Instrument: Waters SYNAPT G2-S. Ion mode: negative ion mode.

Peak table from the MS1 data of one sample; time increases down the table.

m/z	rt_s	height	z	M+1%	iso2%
783.526	733	5.4e2	-	-	-
803.543	733	5.4e2	-	-	-
678.527	733	5.4e2	-	-	-
327.236	733	5.3e2	-	-	-
546.392	733	5.3e2	-	-	-
873.569	733	5.1e2	-	-	-
781.484	733	5.0e2	1	57	-
782.549	733	4.9e2	-	-	-
758.608	733	4.9e2	-	-	-
495.309	733	4.8e2	-	-	-
734.506	733	4.8e2	-	-	-
733.498	733	4.7e2	-	-	-
832.538	733	4.7e2	-	-	-
337.205	733	4.4e2	-	-	-
899.585	733	4.4e2	-	-	-
480.308	733	4.3e2	-	-	-
727.519	733	4.2e2	-	-	-
679.453	733	4.2e2	-	-	-
917.538	733	4.2e2	-	-	-
660.421	733	3.9e2	-	-	-
513.302	733	3.8e2	-	-	-
781.506	733	3.7e2	-	-	-
858.547	733	3.7e2	-	-	-
703.491	733	3.6e2	-	-	-
730.535	733	3.3e2	-	-	-
852.498	733	3.3e2	-	-	-
936.600	733	3.1e2	-	-	-
779.542	733	3.0e2	-	-	-
843.567	733	3.0e2	-	-	-
931.560	733	2.8e2	-	-	-
855.498	733	2.7e2	-	-	-
769.501	734	1.5e3	1	42	-
761.483	734	1.2e3	-	-	-
787.548	734	1.2e3	-	-	-
719.484	734	9.4e2	-	-	-
117.929	734	7.8e2	-	-	-
801.546	734	6.3e2	-	-	-
697.406	734	5.2e2	-	-	-
756.591	734	5.1e2	-	-	-
956.617	734	4.8e2	-	-	-
